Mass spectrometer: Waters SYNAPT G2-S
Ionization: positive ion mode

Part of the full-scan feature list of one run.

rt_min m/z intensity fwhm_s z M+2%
4.69 172.154 9.2e1 4 - -
4.71 710.359 4.0e2 7 - -
4.71 101.940 2.3e2 19 - -
4.71 181.934 1.9e2 9 - -
4.71 157.962 1.3e2 7 - -
4.71 191.941 1.1e2 8 - -
4.72 285.131 9.1e2 4 - -
4.72 227.128 6.3e2 8 - -
4.72 225.044 2.2e2 5 - -
4.72 132.004 1.3e2 6 - -
4.74 213.043 1.3e3 4 - -
4.74 710.216 3.3e2 9 - -
4.74 114.960 2.2e2 6 - -
4.74 237.934 1.9e2 12 - -
4.74 153.073 1.5e2 11 - -
4.76 194.117 5.1e2 23 - -
4.76 163.040 2.2e2 49 - -
4.76 100.933 1.7e2 21 - -
4.76 209.152 1.1e2 8 - -
4.79 681.859 3.9e2 4 - -
4.79 710.071 3.6e2 10 - -
4.79 199.180 2.8e2 14 - -
4.79 428.188 2.5e2 5 - -
4.79 117.935 2.3e2 12 - -
4.79 117.958 1.9e2 12 - -
4.79 267.064 1.6e2 16 - -
4.79 1038.393 1.5e2 9 - -
4.81 179.991 2.4e2 24 - -
4.81 187.127 2.3e2 24 - -
4.81 577.830 1.6e2 9 - -
4.83 112.956 2.6e2 7 - -
4.83 494.194 2.6e2 7 - -
4.83 223.907 2.4e2 21 - -
4.83 138.972 2.2e2 13 - -
4.83 181.933 2.0e2 8 - -
4.83 182.081 1.9e2 12 - -
4.84 530.293 2.0e3 5 - -
4.84 227.103 2.0e3 4 - -
4.84 133.086 7.9e2 7 - -
4.87 158.003 8.7e2 64 - -
4.87 136.038 3.1e2 12 - -
4.87 259.152 2.7e2 9 - -
4.87 218.927 2.7e2 37 - -
4.87 483.876 2.2e2 5 - -
4.87 268.910 1.9e2 18 - -
4.87 220.112 1.7e2 13 - -
4.89 366.407 8.9e2 7 - -
4.89 366.656 6.8e2 4 - -
4.89 731.802 6.7e2 8 2 -
4.89 448.520 5.3e2 5 - -
4.89 493.529 4.9e2 10 3 -
4.89 724.317 4.5e2 4 - -
4.89 739.783 3.8e2 8 - -
4.89 111.969 2.0e2 28 - -
4.89 448.850 1.9e2 8 - -
4.89 143.040 1.7e2 21 - -
4.91 454.522 7.6e2 5 3 -
4.91 842.845 3.2e2 5 - -
4.92 832.848 1.3e3 6 2 -
4.92 120.081 4.8e2 5 - -
4.92 421.174 4.6e2 6 2 -
4.92 568.219 2.9e2 3 - -
4.92 301.076 2.5e2 12 - -
4.92 143.959 1.2e2 15 - -
4.94 831.856 3.2e3 5 2 -
4.94 420.674 3.1e3 5 1 -
4.94 839.839 2.8e3 4 2 -
4.94 822.871 2.8e3 7 - -
4.94 765.376 2.2e3 5 1 -
4.94 565.216 2.2e3 5 - -
4.94 555.566 1.7e3 6 3 -
4.94 572.878 8.7e2 5 3 -
4.94 416.170 8.2e2 5 - -
4.94 577.865 8.1e2 4 3 -
4.94 850.832 7.9e2 6 - -
4.94 550.887 5.9e2 4 - -
4.94 415.920 5.7e2 6 - -
4.94 424.671 5.6e2 6 - -
4.94 424.417 4.7e2 5 1 -
4.94 866.794 4.4e2 5 - -
4.94 616.751 3.4e2 3 - -
4.94 586.190 2.8e2 5 - -
4.94 149.023 2.8e2 59 - -
4.94 551.215 2.4e2 5 - -
4.94 590.848 2.2e2 5 - -
4.94 869.797 2.0e2 5 - -
4.94 811.864 1.5e2 8 - -
4.96 847.320 1.2e3 8 2 -
4.96 568.213 5.8e2 5 3 -
4.96 858.815 4.7e2 6 2 -
4.96 789.319 3.1e2 8 2 -
4.96 1136.510 2.9e2 6 - -
4.98 411.508 9.3e2 6 3 -
4.98 332.095 2.8e2 28 - -
4.98 158.961 2.6e2 48 - -
4.98 236.939 1.9e2 36 - -
4.98 124.956 1.8e2 26 - -
4.98 245.099 1.4e2 8 - -
4.98 235.168 1.2e2 7 - -
4.99 179.064 2.4e2 35 - -
4.99 114.959 1.4e2 6 - -
5.01 201.113 1.0e3 4 - -
5.01 532.203 2.9e2 6 - -
5.01 237.222 1.7e2 22 - -
5.01 267.952 1.5e2 30 - -
5.01 114.066 1.0e2 5 - -
5.03 526.546 2.6e3 7 3 -
5.03 781.832 4.8e2 5 - -
5.03 797.304 3.6e2 4 - -
5.03 796.806 2.2e2 4 - -
5.04 261.131 3.8e2 15 - -
5.04 333.188 3.3e2 11 - -
5.04 153.074 1.2e2 11 - -
5.06 182.962 3.4e2 13 - -
5.06 138.961 2.2e2 16 - -
5.08 413.266 4.2e2 44 - -
5.08 223.905 1.8e2 7 - -
5.10 173.079 6.4e2 18 - -
5.10 159.092 4.5e2 6 - -
5.10 188.072 4.0e2 5 - -
5.10 118.026 1.2e2 7 - -
5.11 185.096 5.6e2 55 - -
5.11 116.951 1.9e2 22 - -
5.11 190.935 1.7e2 9 - -
5.14 249.117 2.5e3 5 - -
5.14 241.105 2.4e3 4 - -
5.14 201.112 1.5e3 4 - -
5.14 177.112 5.7e2 6 - -
5.14 127.032 3.9e2 14 - -
5.16 192.947 2.3e2 16 - -
5.16 161.098 1.7e2 8 - -
5.16 231.102 1.5e2 8 - -
5.18 145.031 2.8e2 15 - -
5.18 230.888 2.3e2 10 - -
5.18 111.969 2.2e2 23 - -
5.18 193.097 1.9e2 21 - -
5.19 209.191 1.8e2 13 - -
5.21 239.089 1.8e3 16 1 -
5.21 207.986 2.8e2 13 - -
5.21 220.112 1.7e2 16 - -
5.21 296.016 1.4e2 8 - -
5.21 177.127 1.3e2 14 - -
5.23 301.072 2.2e2 15 - -
5.23 201.886 1.8e2 12 - -
5.23 267.062 1.7e2 16 - -
5.23 193.133 1.4e2 11 - -
5.24 295.057 1.9e2 14 - -
5.26 152.984 4.0e2 5 - -
5.26 149.014 9.8e1 5 - -
5.28 506.756 3.3e3 4 2 -
5.28 506.505 2.8e3 4 2 -
5.28 257.069 1.7e3 3 - -
5.28 675.338 1.0e3 4 - -
5.28 675.003 4.0e2 4 - -
5.30 117.935 2.2e2 13 - -
5.30 223.906 1.5e2 6 - -
5.30 124.019 1.1e2 10 - -
5.31 144.035 2.5e2 13 - -
5.31 100.932 2.4e2 11 - -
5.31 282.222 1.8e2 12 - -
5.31 151.922 1.8e2 19 - -
5.33 951.437 1.7e3 3 - -
5.33 214.918 4.4e2 38 - -
5.33 172.977 3.2e2 40 - -
5.33 303.176 2.5e2 13 - -
5.33 145.031 2.2e2 19 - -
5.33 139.963 1.4e2 8 - -
5.35 136.038 4.6e2 10 - -
5.35 141.984 3.7e2 19 - -
5.35 221.115 1.5e2 7 - -
5.35 146.030 1.3e2 13 - -
5.36 261.131 2.9e2 13 - -
5.36 179.990 2.0e2 25 - -
5.36 223.095 2.0e2 8 - -
5.36 296.015 1.9e2 5 - -
5.36 190.943 1.6e2 6 - -
5.36 117.960 1.5e2 23 - -
5.38 174.127 1.9e2 17 - -
5.38 127.978 1.7e2 11 - -
5.38 120.024 1.5e2 10 - -
5.41 245.079 2.2e2 13 - -
5.41 181.985 2.1e2 17 - -
5.41 136.932 2.0e2 20 - -
5.41 138.989 1.8e2 20 - -
5.41 115.014 1.7e2 9 - -
5.43 142.966 5.3e2 15 - -
5.43 237.933 2.4e2 7 - -
5.43 391.196 1.8e2 6 - -
5.43 105.005 1.7e2 10 - -
5.44 409.236 1.3e3 5 3 -
5.46 613.351 3.9e2 5 - -
5.46 1021.001 1.8e2 4 - -
5.50 183.112 1.7e2 16 - -
5.53 126.972 6.9e2 42 - -
5.53 104.009 3.7e2 55 - -
5.53 792.633 3.0e2 6 - -
5.53 182.082 2.2e2 8 - -
5.53 209.939 1.6e2 16 - -
5.55 894.305 8.0e2 7 - -
5.55 159.956 7.2e2 19 - -
